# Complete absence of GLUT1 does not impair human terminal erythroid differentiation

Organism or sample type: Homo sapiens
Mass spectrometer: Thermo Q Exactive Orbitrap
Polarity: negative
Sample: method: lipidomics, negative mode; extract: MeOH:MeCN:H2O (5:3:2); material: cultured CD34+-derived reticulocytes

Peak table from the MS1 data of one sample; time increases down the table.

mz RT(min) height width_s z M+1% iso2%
454.2082 4.32 2.6e4 55 - - -
393.1478 4.32 2.4e4 51 - - -
173.8306 4.32 2.2e4 8 - - -
523.3789 4.32 1.9e4 4 - - -
366.2687 4.32 1.8e4 12 - - -
473.2397 4.32 1.6e4 10 - - -
744.1405 4.32 1.5e4 4 - - -
391.3056 4.32 5.1e4 61 - - -
313.1659 4.32 3.5e4 68 - - -
587.3406 4.32 2.2e4 43 - - -
413.0861 4.32 2.0e4 22 - - -
141.0910 4.32 1.7e4 12 - - -
189.8811 4.33 2.9e4 43 - - -
367.2620 4.33 2.9e4 52 - - -
431.2291 4.33 2.9e4 64 - - -
213.9634 4.33 1.8e4 14 - - -
347.1715 4.33 1.7e4 5 - - -
245.9837 4.33 1.5e4 6 - - -
413.1551 4.34 1.4e5 59 - - -
391.3167 4.34 4.2e4 58 - - -
366.2212 4.34 2.6e4 48 - - -
695.3003 4.34 2.4e4 34 - - -
281.1248 4.34 2.3e4 58 - - -
299.1139 4.34 2.0e4 31 - - -
606.4488 4.34 2.0e4 7 - - -
341.1613 4.34 1.9e4 16 - - -
220.9957 4.34 1.9e4 21 - - -
536.4071 4.34 1.8e4 10 - - -
325.3116 4.34 1.5e4 3 - - -
192.8800 4.34 1.4e4 3 - - -
139.0060 4.34 1.3e5 71 - - -
397.3326 4.34 2.3e4 48 - - -
137.0709 4.34 1.5e4 3 - - -
265.9472 4.35 5.8e4 61 - - -
440.1048 4.35 2.9e4 53 - - -
527.2563 4.35 2.7e4 60 - - -
429.1245 4.35 2.3e4 42 - - -
194.8771 4.35 1.8e4 19 - - -
425.3644 4.35 1.6e4 2 - - -
407.2658 4.36 5.0e4 73 - - -
415.2342 4.36 2.4e4 56 - - -
277.1446 4.36 2.3e4 41 - - -
355.1769 4.36 1.8e4 18 - - -
150.0009 4.36 1.5e4 2 - - -
215.9017 4.36 1.5e4 2 - - -
477.2138 4.36 6.7e4 71 - - -
285.2074 4.36 3.1e4 70 - - -
403.0004 4.36 3.1e4 33 - - -
375.1666 4.36 2.2e4 14 - - -
317.1970 4.36 1.7e4 10 - - -
271.9411 4.36 1.6e4 12 - - -
145.8645 4.37 3.8e4 12 - - -
301.1300 4.37 2.6e4 63 - - -
551.0329 4.37 2.2e4 33 - - -
445.2091 4.37 1.8e4 9 - - -
299.0268 4.37 1.4e4 4 - - -
299.0443 4.38 2.1e4 18 - - -
197.1542 4.38 2.0e4 37 - - -
478.2532 4.38 1.1e5 72 - - -
453.1691 4.38 7.8e4 69 - - -
312.1726 4.38 3.1e4 63 - - -
485.0037 4.38 3.0e4 29 - - -
371.1717 4.38 2.5e4 54 - - -
761.3911 4.38 2.2e4 27 - - -
375.2940 4.38 2.1e4 12 - - -
285.1710 4.38 1.9e4 29 - - -
355.2858 4.38 1.9e4 25 - - -
537.3833 4.38 1.7e4 7 - - -
325.1665 4.38 1.7e4 6 - - -
431.1933 4.38 1.6e4 8 - - -
267.1605 4.38 1.5e4 3 - - -
255.1241 4.39 2.9e4 69 - - -
1159.1702 4.39 2.4e4 60 - - -
337.2369 4.39 1.5e4 9 - - -
391.2863 4.40 3.8e4 71 - - -
418.1958 4.40 3.5e4 64 - - -
339.2907 4.40 2.8e4 70 - - -
381.3379 4.40 2.5e4 49 - - -
471.2609 4.40 1.9e4 8 - - -
314.0783 4.40 1.4e4 4 - - -
257.1032 4.41 3.8e4 75 - - -
320.9973 4.41 2.7e4 27 - - -
255.1603 4.41 2.0e4 35 - - -
239.9457 4.41 1.6e4 3 - - -
306.1350 4.41 1.5e4 3 - - -
263.9500 4.41 1.5e5 64 - - -
313.1299 4.41 2.5e4 38 - - -
459.2246 4.41 1.8e4 10 - - -
211.1700 4.41 1.6e4 9 - - -
179.9547 4.41 1.6e4 24 - - -
168.9885 4.42 3.4e4 77 - - -
169.0498 4.42 1.5e4 3 - - -
253.1082 4.42 1.3e4 3 - - -
489.2499 4.43 5.6e4 75 - - -
229.1080 4.43 3.5e4 73 - - -
227.0924 4.43 3.1e4 68 - - -
243.0873 4.43 2.5e4 57 - - -
259.0824 4.43 2.2e4 27 - - -
401.1822 4.43 1.9e4 29 - - -
311.1504 4.43 1.8e4 22 - - -
255.0877 4.44 2.3e4 54 - - -
561.1538 4.44 1.9e4 11 - - -
341.2699 4.44 1.8e4 18 - - -
337.0229 4.44 1.7e4 5 - - -
158.0813 4.44 1.6e4 9 - - -
239.2016 4.44 1.6e4 9 - - -
1099.2017 4.44 1.6e4 4 - - -
594.1228 4.44 1.8e4 4 - - -
227.9729 4.44 1.7e4 5 - - -
169.1225 4.44 1.5e4 10 - - -
162.9390 4.45 3.1e4 66 - - -
190.9854 4.45 1.7e4 8 - - -
182.0816 4.45 1.6e4 16 - - -
738.5089 4.45 1.6e4 7 - - -
299.0268 4.45 1.4e4 4 - - -
269.1397 4.46 2.1e4 41 - - -
478.2166 4.46 2.1e4 36 - - -
291.1605 4.46 1.9e4 7 - - -
1160.1679 4.46 1.8e4 4 - - -
383.3172 4.46 1.8e4 7 - - -
876.1467 4.46 1.8e4 14 - - -
329.1244 4.46 1.6e4 4 - - -
287.1866 4.46 1.4e4 4 - - -
238.9481 4.47 2.8e4 39 - - -
702.3372 4.47 1.8e4 5 - - -
131.0702 4.47 1.6e4 5 - - -
289.9917 4.47 1.5e4 3 - - -
567.0067 4.47 2.5e4 32 - - -
340.2035 4.47 2.1e4 52 - - -
289.1294 4.48 2.7e4 63 - - -
179.0739 4.48 2.3e4 53 - - -
968.1949 4.49 2.5e4 18 - - -
299.2232 4.49 1.6e4 16 - - -
155.1068 4.49 1.5e4 4 - - -
245.9031 4.49 1.5e4 3 - - -
257.1759 4.49 2.9e4 57 - - -
455.1659 4.49 2.8e4 58 - - -
341.1969 4.49 2.3e4 58 - - -
353.2002 4.49 2.0e4 13 - - -
431.1933 4.49 1.8e4 14 - - -
473.2801 4.49 1.6e4 5 - - -
267.1239 4.49 1.6e4 7 - - -
172.1052 4.49 1.3e4 3 - - -
376.1853 4.50 2.2e4 27 - - -
167.0817 4.50 1.6e4 8 - - -
239.9456 4.50 1.5e4 5 - - -
453.3953 4.50 1.4e4 4 - - -
719.3445 4.51 2.7e4 58 - - -
479.2559 4.51 2.1e4 63 - - -
786.6735 4.51 1.9e4 8 - - -
158.9382 4.51 1.5e4 3 - - -
235.1337 4.51 1.5e4 9 - - -
381.3742 4.51 1.5e4 12 - - -
427.2339 4.51 1.4e4 5 - - -
301.1448 4.52 7.6e4 73 1 20 -
438.1773 4.52 5.6e4 65 - - -
331.1403 4.52 3.2e4 65 - - -
223.9843 4.52 2.0e4 16 - - -
253.1447 4.52 1.8e4 30 - - -
330.2922 4.52 1.6e4 3 - - -
375.1816 4.52 7.8e4 73 - - -
331.1766 4.52 2.9e4 58 - - -
417.2133 4.52 2.5e4 64 - - -
335.0261 4.52 2.3e4 59 - - -
399.2029 4.52 1.9e4 8 - - -
447.2244 4.52 1.3e4 9 - - -
243.1602 4.53 3.5e4 81 - - -
215.1649 4.53 2.4e4 66 - - -
411.3484 4.53 2.1e4 41 - - -
423.3847 4.53 2.0e4 19 - - -
264.9499 4.53 1.7e4 7 - - -
128.0341 4.53 1.5e4 6 - - -
183.0656 4.53 1.4e4 4 - - -
355.2127 4.53 1.4e4 3 - - -
150.0550 4.53 1.3e4 3 - - -
288.0309 4.54 1.4e5 88 - - -
502.2091 4.54 3.0e4 58 - - -
387.1669 4.54 2.5e4 49 - - -
327.1813 4.54 2.3e4 61 - - -
459.2245 4.54 1.8e4 3 - - -
213.9634 4.54 1.8e4 12 - - -
139.0753 4.54 1.6e4 6 - - -
216.1239 4.54 1.2e4 3 - - -
437.2085 4.54 5.8e4 74 - - -
145.8645 4.54 3.5e4 6 - - -
153.0217 4.54 3.1e4 62 - - -
389.1825 4.54 2.4e4 62 - - -
287.1504 4.54 2.4e4 56 - - -
362.0449 4.54 2.2e4 27 - - -
417.3228 4.54 2.2e4 26 - - -
461.2398 4.54 1.5e4 7 - - -
271.1190 4.55 5.1e4 94 - - -
425.3640 4.55 1.8e4 10 - - -
445.2087 4.55 1.7e4 9 - - -
327.1452 4.56 3.0e4 54 - - -
271.1917 4.56 2.6e4 63 - - -
1157.1703 4.56 2.3e4 56 - - -
283.1191 4.56 2.2e4 57 - - -
413.2185 4.56 1.9e4 28 - - -
495.2160 4.56 1.6e4 8 - - -
215.9017 4.56 1.5e4 5 - - -
347.0356 4.56 1.4e4 4 - - -
200.9042 4.56 6.0e4 54 - - -
359.1716 4.56 3.2e4 69 - - -
357.1562 4.56 2.3e4 55 - - -
343.1773 4.56 2.2e4 57 - - -
465.4314 4.56 1.6e4 5 - - -
373.1873 4.57 3.6e4 68 - - -
701.3338 4.57 3.0e4 61 - - -
299.2231 4.57 2.0e4 11 - - -
266.1516 4.57 1.9e4 12 - - -
471.2610 4.57 1.8e4 3 - - -
195.8506 4.57 1.8e4 5 - - -
347.1715 4.57 1.6e4 12 - - -
359.2079 4.57 1.3e4 4 - - -
269.1762 4.58 1.9e4 53 - - -
207.0697 4.58 1.7e4 10 - - -
1160.1681 4.58 1.6e4 18 - - -
227.9729 4.58 1.6e4 5 - - -
253.1810 4.58 1.4e4 5 - - -
398.1161 4.59 2.0e4 20 - - -
314.0784 4.59 1.6e4 9 - - -
229.0716 4.59 1.5e4 9 - - -
269.1034 4.59 1.5e4 9 - - -
385.1874 4.59 2.1e4 39 - - -
317.1971 4.59 1.6e4 8 - - -
343.1404 4.60 2.5e4 62 - - -
403.1980 4.60 2.2e4 30 - - -
289.0321 4.60 1.8e4 14 - - -
375.1665 4.60 1.8e4 11 - - -
150.0662 4.60 1.5e4 4 - - -
315.1815 4.61 3.0e4 71 - - -
285.1346 4.61 2.7e4 62 - - -
454.1723 4.61 2.2e4 61 - - -
211.1699 4.61 2.0e4 4 - - -
453.3955 4.61 1.6e4 3 - - -
582.9808 4.61 1.5e4 3 - - -
526.2532 4.61 1.0e5 73 - - -
207.1387 4.61 3.1e4 70 - - -
259.1553 4.61 2.4e4 61 - - -
401.2185 4.61 2.2e4 62 - - -
383.2809 4.61 1.7e4 10 - - -
297.1711 4.61 1.6e4 7 - - -
473.2393 4.61 1.5e4 9 - - -
286.0001 4.62 3.6e4 75 - - -
301.1661 4.62 2.5e4 63 - - -
225.1131 4.62 2.3e4 61 - - -
459.2604 4.62 1.8e4 7 - - -
329.1244 4.62 1.6e4 7 - - -
375.2021 4.62 1.5e4 5 - - -
534.3545 4.63 2.0e4 7 - - -
393.9446 4.63 1.8e4 16 - - -
353.1998 4.63 1.7e4 4 - - -
295.2281 4.63 1.4e4 5 - - -
166.9929 4.64 7.3e4 90 - - -
239.0959 4.64 4.3e4 58 - - -
355.1767 4.64 1.7e4 9 - - -
341.1737 4.64 2.1e4 10 - - -
211.0973 4.64 2.1e4 44 - - -
341.1610 4.64 1.9e4 13 - - -
357.2287 4.64 1.5e4 10 - - -
333.1559 4.65 1.8e4 9 - - -
369.1924 4.65 1.7e4 17 - - -
425.3642 4.65 1.6e4 6 - - -
227.9728 4.65 1.6e4 4 - - -
313.2387 4.66 2.7e4 63 - - -
229.0716 4.66 1.6e4 14 - - -
209.9449 4.67 3.6e4 4 - - -
371.2078 4.67 2.6e4 39 - - -
285.0982 4.67 1.8e4 12 - - -
245.9836 4.68 2.0e4 20 - - -
343.2127 4.68 1.9e4 28 - - -
399.2392 4.68 1.7e4 9 - - -
459.2245 4.68 1.6e4 7 - - -
206.9741 4.69 4.8e4 49 - - -
374.0544 4.69 3.4e4 62 - - -
145.8643 4.69 3.0e4 5 - - -
431.0525 4.69 1.7e4 4 - - -
227.9896 4.69 1.5e4 11 - - -
267.1238 4.69 1.4e4 5 - - -
649.0103 4.69 1.4e4 2 - - -
259.1186 4.69 3.9e4 63 - - -
257.9474 4.69 3.6e4 43 - - -
273.0982 4.69 2.8e4 65 - - -
197.8074 4.69 1.5e4 3 - - -
375.2026 4.69 1.4e4 2 - - -
347.0353 4.70 1.8e4 3 - - -
158.0813 4.70 1.6e4 8 - - -
182.9294 4.71 1.5e5 15 1 12 48
244.9653 4.71 1.0e5 41 - - -
171.8878 4.71 9.5e4 52 - - -
187.8841 4.71 4.1e4 51 - - -
155.9102 4.71 3.7e4 10 - - -
280.0244 4.71 3.1e4 64 - - -
377.0861 4.71 2.8e4 4 - - -
1158.1716 4.71 2.5e4 57 - - -
195.8505 4.71 2.2e4 3 - - -
194.8771 4.71 2.2e4 9 - - -
147.8598 4.71 2.0e4 33 - - -
375.2939 4.71 1.8e4 11 - - -
211.9289 4.72 1.2e5 57 - - -
193.8535 4.72 8.5e4 52 - - -
195.9326 4.72 6.5e4 5 - - -
220.8727 4.72 6.3e4 38 - - -
143.8675 4.72 6.2e4 66 - - -
213.9259 4.72 4.3e4 45 - - -
186.8863 4.72 4.3e4 6 - - -
218.9218 4.72 4.0e4 40 - - -
214.9034 4.72 3.2e4 36 - - -
157.9073 4.72 2.9e4 52 - - -
179.9548 4.72 2.8e4 3 - - -
249.8921 4.72 2.6e4 22 - - -
197.9297 4.72 2.1e4 4 - - -
220.9204 4.72 2.1e4 30 - - -
674.1841 4.72 2.0e4 6 - - -
127.8724 4.72 1.5e4 3 - - -
174.8281 4.73 1.4e5 4 - - -
210.9310 4.73 1.4e5 10 - - -
190.8587 4.73 1.3e5 68 - - -
219.9773 4.73 1.2e5 5 - - -
197.8517 4.73 1.0e5 4 - - -
192.8558 4.73 9.2e4 67 - - -
212.9271 4.73 7.3e4 33 - - -
202.0257 4.73 6.8e4 4 - - -
144.8653 4.73 6.8e4 70 - - -
204.9241 4.73 6.7e4 3 - - -
176.9802 4.73 6.3e4 3 - - -
194.9551 4.73 5.5e4 4 - - -
146.8624 4.73 5.1e4 69 - - -
176.8254 4.73 5.0e4 4 - - -
222.9518 4.73 4.3e4 19 - - -
132.8667 4.73 4.3e4 3 - - -
203.9996 4.73 4.0e4 5 - - -
220.9957 4.73 3.8e4 4 - - -
197.9059 4.73 3.8e4 29 - - -
177.9049 4.73 3.8e4 3 - - -
213.9056 4.73 3.6e4 5 - - -
258.9007 4.73 3.4e4 12 - - -
320.8420 4.73 3.2e4 2 - - -
214.9238 4.73 3.1e4 5 - - -
169.8335 4.73 3.0e4 3 - - -
134.8639 4.73 2.9e4 4 - - -
178.9776 4.73 2.6e4 5 - - -
262.8835 4.73 2.6e4 2 - - -
179.9020 4.73 2.4e4 3 - - -
188.8832 4.73 2.3e4 41 - - -
202.9870 4.73 2.3e4 3 - - -
194.8528 4.73 2.2e4 10 - - -
215.9017 4.73 1.8e4 4 - - -
219.8753 4.73 1.8e4 5 - - -
392.9655 4.73 1.6e4 3 - - -
293.9328 4.73 1.5e4 2 - - -
221.0666 4.73 1.4e4 15 - - -
299.0065 4.74 1.0e5 3 - - -
195.8547 4.74 8.0e4 3 - - -
238.9688 4.74 7.4e4 5 - - -
283.0289 4.74 6.5e4 3 - - -
341.1093 4.74 5.6e4 4 - - -
317.9765 4.74 5.4e4 3 - - -
236.9920 4.74 5.0e4 4 - - -
244.8968 4.74 5.0e4 3 - - -
231.9434 4.74 4.5e4 6 - - -
217.8778 4.74 4.3e4 24 - - -
199.8493 4.74 3.8e4 4 - - -
434.2187 4.74 3.5e4 11 - - -
295.8202 4.74 2.9e4 2 - - -
293.8233 4.74 2.9e4 2 - - -
322.8391 4.74 2.7e4 2 - - -
171.8845 4.74 2.7e4 6 - - -
190.9854 4.74 2.6e4 6 - - -
201.8475 4.74 2.4e4 3 - - -
337.2367 4.74 2.2e4 16 - - -
206.9214 4.74 2.1e4 2 - - -
301.9811 4.74 2.0e4 2 - - -
347.8611 4.74 2.0e4 2 - - -
316.9792 4.75 9.4e4 4 - - -
168.0019 4.75 5.7e4 4 - - -
237.9502 4.75 5.2e4 32 - - -
381.0097 4.75 4.4e4 3 - - -
271.9411 4.75 4.0e4 4 - - -
318.9742 4.75 3.4e4 3 - - -
400.9775 4.75 2.4e4 2 - - -
399.9795 4.75 2.3e4 2 - - -
365.0319 4.75 2.0e4 2 - - -
211.9190 4.75 2.0e4 4 - - -
244.9528 4.75 2.0e4 11 - - -
319.9537 4.75 1.8e4 2 - - -
356.9654 4.75 1.6e4 2 - - -
364.9786 4.75 1.5e4 2 - - -
174.0012 4.75 1.4e4 5 - - -
482.9812 4.75 1.3e4 2 - - -
387.0268 4.75 1.3e5 3 1 11 -
398.9823 4.75 6.7e4 3 - - -
280.9787 4.75 4.8e4 2 - - -
469.0297 4.75 4.6e4 3 - - -
362.9823 4.75 4.4e4 2 - - -
185.9105 4.75 4.4e4 11 - - -
305.0599 4.75 3.9e4 2 - - -
182.9207 4.75 3.6e4 5 - - -
225.9944 4.75 3.6e4 3 - - -
